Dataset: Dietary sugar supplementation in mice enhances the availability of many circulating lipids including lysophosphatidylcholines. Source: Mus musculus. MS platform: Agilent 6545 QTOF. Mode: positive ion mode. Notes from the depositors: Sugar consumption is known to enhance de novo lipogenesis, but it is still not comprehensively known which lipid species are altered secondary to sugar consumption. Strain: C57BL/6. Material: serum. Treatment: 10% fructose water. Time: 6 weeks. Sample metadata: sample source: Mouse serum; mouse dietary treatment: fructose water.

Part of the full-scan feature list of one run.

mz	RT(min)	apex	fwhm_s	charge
242.9	3.77	3.4e2	6	-
573.4	3.78	1.1e3	8	-
792.1	3.78	6.7e2	10	1
814.1	3.79	6.9e2	9	1
504.4	3.79	4.9e2	14	-
412.9	3.79	3.9e2	7	-
332.3	3.80	1.9e3	9	1
527.3	3.80	1.3e3	8	-
763.3	3.80	1.2e3	12	-
777.3	3.80	5.3e2	10	-
614.2	3.81	1.4e3	12	-
676.2	3.81	3.5e2	9	-
749.3	3.84	1.4e3	13	1
175.1	3.84	8.9e2	6	-
362.3	3.84	7.6e2	10	-
502.3	3.84	7.1e2	8	-
615.2	3.84	4.4e2	11	-
532.4	3.85	6.4e2	9	-
764.3	3.85	6.1e2	11	-
619.2	3.85	3.9e2	9	-
1159.5	3.86	5.4e2	4	1
618.4	3.86	3.6e2	5	-
265.3	3.87	6.6e2	8	-
424.3	3.88	1.3e3	10	-
742.3	3.88	1.3e3	7	1
619.4	3.88	4.4e2	5	-
848.5	3.88	3.6e2	7	-
617.4	3.89	1.3e3	6	-
562.4	3.89	7.8e2	17	1
399.3	3.89	4.9e2	7	-
554.3	3.89	4.6e2	7	-
743.3	3.89	4.4e2	8	-
548.3	3.91	3.4e2	7	-
485.4	3.92	1.7e3	9	-
756.4	3.92	8.5e2	10	1
467.4	3.92	6.9e2	7	-
488.4	3.92	6.2e2	7	-
425.3	3.92	4.8e2	9	-
590.4	3.92	3.4e2	3	-
742.4	3.93	1.7e3	10	-
677.3	3.93	4.2e2	5	-
478.3	3.94	3.2e2	3	-
483.3	3.94	4.9e2	8	-
1320.7	3.94	3.5e2	2	-
568.4	3.94	3.5e2	6	-
242.9	3.95	3.6e2	9	-
258.3	3.96	6.7e2	7	-
337.3	3.99	3.6e2	4	-
482.3	3.99	1.7e3	8	-
441.4	3.99	1.7e3	9	-
423.3	3.99	1.1e3	9	-
444.3	4.00	4.3e2	7	-
848.5	4.00	3.4e2	12	-
760.5	4.01	3.7e2	8	-
718.3	4.02	1.7e3	7	1
740.3	4.02	4.2e2	6	-
916.2	4.03	4.1e2	5	-
239.2	4.03	4.1e2	6	-
258.3	4.04	8.6e2	7	-
379.3	4.04	1.9e3	9	1
558.3	4.04	3.5e2	4	-
502.3	4.05	7.4e2	8	-
401.3	4.05	5.9e2	8	-
466.4	4.07	3.3e2	7	-
293.3	4.09	4.5e2	10	-
474.1	4.11	4.9e2	7	-
480.3	4.11	3.6e2	13	-
548.3	4.13	8.1e2	9	1
357.3	4.13	4.3e2	4	-
1320.7	4.13	3.6e2	6	-
534.3	4.14	1.4e3	8	1
425.8	4.14	4.0e2	6	-
195.1	4.14	3.8e2	4	-
422.4	4.16	5.0e2	8	-
850.5	4.16	3.5e2	5	-
447.2	4.17	1.1e3	8	-
464.2	4.18	5.0e2	7	-
151.1	4.22	4.5e2	6	-
478.3	4.23	1.5e3	7	1
308.3	4.23	4.2e2	8	-
1496.6	4.23	3.2e2	12	-
291.3	4.24	1.9e3	8	1
898.6	4.25	4.5e2	9	-
804.5	4.25	4.1e2	11	-
704.9	4.25	3.4e2	19	-
247.2	4.27	6.4e2	5	-
412.9	4.28	4.0e2	8	-
1078.8	4.29	3.9e2	12	-
363.2	4.30	3.6e2	3	-
854.6	4.33	6.3e2	10	1
214.9	4.33	3.5e2	3	-
688.5	4.35	5.9e2	3	-
501.4	4.35	3.7e2	10	-
811.6	4.36	4.5e2	9	-
1166.7	4.36	3.2e2	7	-
530.4	4.37	5.2e2	10	-
661.4	4.37	3.9e2	8	-
508.3	4.38	1.7e3	9	-
1144.7	4.38	4.9e2	86	-
639.4	4.38	4.6e2	11	-
732.5	4.38	3.8e2	11	-
810.6	4.38	9.4e2	11	-
284.3	4.38	6.3e2	9	-
456.2	4.38	5.0e2	9	-
543.4	4.38	4.5e2	3	-
1342.7	4.38	3.8e2	10	-
748.8	4.39	1.2e3	39	-
509.3	4.40	6.2e2	8	-
327.1	4.40	5.8e2	7	-
431.2	4.40	5.2e2	6	-
639.9	4.40	4.6e2	10	-
302.3	4.40	4.4e2	7	-
515.4	4.43	8.8e2	14	1
529.4	4.43	1.1e3	12	-
326.4	4.45	1.6e3	11	1
766.5	4.45	1.2e3	11	1
617.9	4.45	4.7e2	9	-
617.4	4.46	6.7e2	10	-
543.4	4.46	5.3e2	5	-
412.9	4.46	4.8e2	9	-
354.3	4.47	1.2e3	8	1
688.5	4.47	7.7e2	13	1
459.5	4.48	1.3e3	8	1
395.3	4.48	4.5e2	6	-
416.4	4.49	4.9e2	8	-
1078.8	4.49	4.3e2	20	-
330.3	4.50	1.5e3	14	-
595.9	4.50	4.7e2	12	-
394.3	4.51	1.3e3	8	-
473.5	4.51	7.9e2	6	-
265.3	4.51	4.9e2	8	-
722.5	4.52	1.7e3	10	1
337.3	4.52	5.0e2	8	-
290.2	4.52	4.2e2	6	-
390.9	4.52	3.2e2	20	-
518.3	4.52	6.3e2	7	-
284.3	4.55	4.8e2	10	-
644.5	4.56	1.3e3	15	-
595.4	4.56	6.4e2	15	-
370.1	4.56	3.6e2	6	-
287.2	4.57	4.5e2	6	-
573.9	4.58	5.2e2	16	-
645.5	4.58	5.1e2	13	-
1474.7	4.58	3.2e2	9	-
573.4	4.59	6.9e2	17	-
600.5	4.61	1.8e3	15	1
533.3	4.61	1.6e3	9	-
293.1	4.61	4.9e2	11	-
579.3	4.61	4.7e2	10	-
551.8	4.61	4.5e2	9	-
515.4	4.61	3.7e2	18	-
804.5	4.62	4.4e2	13	-
678.5	4.62	2.1e3	9	1
383.1	4.62	6.9e2	8	-
456.2	4.62	4.6e2	9	-
214.9	4.64	3.4e2	5	-
562.3	4.65	1.5e3	8	1
1084.7	4.66	4.1e2	10	-
529.4	4.66	3.4e2	8	-
672.3	4.67	8.0e2	10	-
551.3	4.67	6.7e2	12	-
534.3	4.68	5.9e2	10	-
529.3	4.70	5.0e2	14	-
892.5	4.70	3.7e2	36	-
1320.7	4.71	4.5e2	42	-
748.8	4.72	1.1e3	17	-
529.8	4.72	5.6e2	5	-
400.3	4.73	9.1e2	7	-
1041.6	4.73	4.3e2	9	-
1040.6	4.76	5.9e2	13	-
242.9	4.76	5.2e2	47	-
279.3	4.77	9.4e2	5	-
283.3	4.77	7.7e2	9	-
1276.7	4.77	3.4e2	12	-
454.3	4.77	1.1e3	7	-
399.4	4.77	7.5e2	7	-
507.3	4.77	4.6e2	7	-
296.3	4.77	3.6e2	3	-
501.4	4.78	3.4e2	6	-
996.6	4.79	6.6e2	14	1
327.2	4.80	3.4e2	5	-
313.3	4.81	5.5e2	9	-
596.4	4.81	4.4e2	7	-
546.4	4.86	2.0e3	10	1
513.4	4.87	8.4e2	16	-
952.6	4.91	9.4e2	13	-
258.1	4.91	4.2e2	5	-
534.3	4.91	3.5e2	3	-
892.2	4.92	4.7e2	8	-
1068.2	4.92	4.6e2	7	-
991.7	4.92	3.8e2	3	-
672.4	4.92	3.2e2	15	-
694.3	4.94	1.7e3	9	1
953.6	4.95	5.0e2	13	-
478.3	4.96	8.3e2	9	-
716.3	4.96	4.8e2	21	-
453.4	4.96	4.0e2	3	-
346.3	4.96	3.3e2	5	-
908.6	4.97	1.1e3	11	1
425.4	4.97	5.7e2	13	-
